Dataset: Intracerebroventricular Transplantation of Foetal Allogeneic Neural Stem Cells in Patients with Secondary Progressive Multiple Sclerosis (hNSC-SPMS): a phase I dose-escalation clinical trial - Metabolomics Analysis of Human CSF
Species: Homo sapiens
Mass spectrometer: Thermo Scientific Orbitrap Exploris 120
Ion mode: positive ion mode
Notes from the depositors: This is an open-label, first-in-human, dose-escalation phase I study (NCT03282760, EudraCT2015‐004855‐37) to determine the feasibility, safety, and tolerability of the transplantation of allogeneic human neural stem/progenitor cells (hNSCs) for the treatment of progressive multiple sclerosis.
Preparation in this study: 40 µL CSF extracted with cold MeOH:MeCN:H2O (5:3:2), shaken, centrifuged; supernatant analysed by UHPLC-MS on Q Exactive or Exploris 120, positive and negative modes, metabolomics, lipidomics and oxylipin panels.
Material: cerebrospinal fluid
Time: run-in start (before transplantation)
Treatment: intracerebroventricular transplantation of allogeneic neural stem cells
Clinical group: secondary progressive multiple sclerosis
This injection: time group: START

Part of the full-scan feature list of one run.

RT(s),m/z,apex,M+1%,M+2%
158,113.071,9.6e5,-,-
159,659.288,2.9e6,34,7
159,85.076,1.2e6,-,-
159,517.371,1.0e6,28,6
159,144.982,6.6e6,5,48
159,633.151,4.7e6,55,33
159,628.195,2.0e6,50,29
160,595.137,1.2e6,47,27
160,635.130,1.6e7,56,40
160,630.175,2.8e6,50,33
160,473.345,1.5e6,28,4
161,553.256,2.0e6,37,7
161,429.319,1.9e6,24,3
161,385.293,1.4e6,20,2
161,315.093,1.5e6,3,12
161,299.062,1.1e6,3,14
161,336.130,1.0e6,5,15
162,114.074,1.1e6,7,3
162,575.127,2.0e6,47,28
163,429.319,1.6e6,23,-
163,376.319,1.4e6,23,-
163,425.110,1.3e6,25,16
164,280.264,5.9e6,17,2
164,385.293,2.1e6,21,2
164,341.266,3.0e6,19,-
165,427.303,3.3e6,23,3
166,376.319,5.7e6,24,2
166,336.326,2.3e6,23,2
167,545.080,3.3e6,44,27
167,352.321,1.4e6,22,3
168,226.951,2.3e7,3,1
168,158.964,5.1e6,2,1
168,362.926,5.0e6,5,2
168,430.914,4.1e6,7,3
168,294.939,2.8e6,4,2
168,498.901,2.0e6,6,3
168,531.387,1.1e6,35,8
168,216.923,9.6e5,-,-
168,566.889,9.5e5,14,5
168,463.131,2.3e7,43,23
168,90.977,9.8e6,1,-
168,445.120,1.9e6,32,19
168,486.147,1.0e6,35,22
169,487.361,2.5e6,25,3
169,443.335,2.7e6,27,-
170,374.303,6.5e6,24,3
170,857.186,2.3e6,80,67
170,331.284,4.2e6,20,2
170,313.274,3.0e6,21,2
170,773.074,1.8e6,65,48
171,850.252,3.1e6,80,57
171,124.087,1.3e6,-,-
171,113.071,1.3e6,-,-
172,399.308,2.7e6,21,-
172,554.176,1.1e8,50,29
172,537.150,1.4e7,41,23
172,355.070,3.6e6,20,16
172,582.208,3.2e6,44,29
172,371.101,6.3e7,24,17
172,167.055,2.6e6,-,-
172,297.082,2.1e6,-,-
172,190.071,1.9e6,-,-
172,149.045,1.8e6,-,-
173,559.131,6.8e8,51,36
173,519.139,5.1e7,45,26
173,563.126,2.1e7,24,5
173,627.119,6.2e6,47,29
173,223.064,5.8e6,6,11
173,581.114,3.1e6,53,30
173,575.106,2.0e6,39,32
173,445.120,2.0e6,31,20
173,503.108,1.8e6,32,33
173,374.097,1.7e6,19,-
173,355.282,1.4e6,20,-
173,224.063,1.1e6,-,-
173,544.110,1.1e6,48,33
173,177.040,1.0e6,-,-
173,545.079,1.6e6,40,30
174,463.131,1.1e6,-,-
174,855.207,2.4e7,83,63
174,374.303,1.6e6,28,-
175,353.266,3.1e6,19,2
175,815.215,9.8e5,-,-
175,331.284,5.5e6,21,2
175,313.274,3.0e6,19,2
176,709.149,1.1e7,63,45
177,855.207,2.1e7,81,68
177,554.176,5.0e6,43,26
177,704.193,3.4e6,62,42
177,850.252,9.7e6,78,62
178,146.980,1.7e6,-,-
179,485.113,2.3e6,35,-
180,83.060,1.1e6,-,-
180,99.055,1.0e6,-,-
180,709.149,9.3e6,65,44
180,704.193,2.6e6,57,44
180,256.264,5.1e6,17,1
180,144.982,3.5e6,-,-
180,90.977,2.5e6,-,-
180,158.964,1.3e6,-,-
182,413.324,9.8e5,25,3
182,282.279,3.4e7,20,2
183,635.130,5.9e6,56,37
183,703.117,3.2e6,55,38
183,630.175,3.1e6,55,34
183,595.137,1.2e6,52,35
184,649.146,2.1e6,55,34
186,799.162,9.9e5,69,51
186,282.279,3.3e6,18,1
187,499.128,1.5e7,44,23
187,494.173,5.8e6,38,21
187,445.120,3.5e6,33,20
187,477.146,1.2e6,29,18
187,376.319,1.5e7,23,3
187,354.337,4.5e6,25,2
187,408.309,3.6e6,22,3
187,226.180,1.9e6,13,-
187,336.326,1.6e6,23,-
187,158.964,1.4e6,-,-
187,228.196,1.4e6,11,-
188,455.335,1.3e6,24,3
190,90.977,2.9e6,-,-
190,425.215,1.3e6,-,-
190,529.371,1.4e6,28,4
191,485.345,1.8e6,28,4
191,408.309,1.5e6,21,3
191,441.319,1.5e6,23,3
193,430.914,1.5e6,7,-
194,619.098,5.5e6,55,38
194,614.143,1.3e6,48,29
195,359.316,1.7e6,21,2
196,635.130,9.7e5,50,30
196,695.097,2.9e6,57,42
196,690.141,1.8e6,59,41
197,642.211,5.4e6,57,36
197,647.166,7.6e6,58,39
197,669.241,1.2e6,-,-
199,619.099,2.0e6,48,36
199,248.059,1.0e6,12,14
199,633.150,6.0e8,58,45
199,628.195,1.2e8,58,38
199,593.158,2.1e7,49,31
199,371.101,1.7e7,-,-
199,445.120,7.2e6,29,19
199,701.138,5.4e6,-,-
199,655.132,4.4e6,52,-
199,611.169,4.3e6,46,-
199,355.070,4.1e6,-,-
199,372.100,3.5e6,10,-
199,656.227,3.4e6,50,34
199,373.098,2.9e6,-,-
199,225.060,2.2e6,7,-
199,703.136,1.9e6,35,-
199,649.125,1.7e6,44,-
199,577.127,1.4e6,54,26
199,224.067,1.2e6,-,-
199,241.074,1.1e6,-,-
199,389.112,1.1e6,30,-
200,223.064,1.7e7,-,-
200,224.063,2.5e6,-,-
200,613.166,1.3e6,-,-
200,297.082,1.0e6,-,-
200,702.138,2.8e6,-,-
200,657.130,1.5e6,34,-
201,81.045,4.2e6,-,-
201,113.071,1.4e6,-,-
201,124.087,1.2e6,-,-
202,146.980,9.8e5,-,-
202,785.146,4.6e6,71,53
203,359.316,2.0e6,20,3
203,381.298,1.2e6,20,2
204,783.167,7.7e6,71,56
205,778.212,1.9e6,71,51
207,707.169,1.1e6,61,39
209,675.424,1.2e6,43,11
210,783.167,3.9e6,72,55
211,852.231,1.7e6,72,62
211,917.153,9.7e5,81,64
211,912.198,9.7e5,76,61
211,857.186,4.2e6,82,67
214,785.147,1.1e6,61,48
216,310.310,4.5e6,21,2
217,723.165,2.2e6,62,42
217,430.914,1.7e6,-,-
217,362.926,1.7e6,6,2
217,716.230,1.0e6,60,40
218,721.185,2.8e6,64,40
219,709.149,1.5e6,58,41
220,90.977,2.7e6,1,-
220,158.964,1.6e6,-,-
222,785.148,3.1e6,63,48
222,336.326,2.5e6,23,3
224,573.147,1.1e7,45,26
224,568.192,3.3e6,44,28
224,85.076,1.3e6,-,-
224,113.071,1.2e6,-,-
224,124.087,1.2e6,-,-
224,83.060,1.0e6,-,-
224,519.139,2.3e6,41,23
224,741.196,8.3e6,69,45
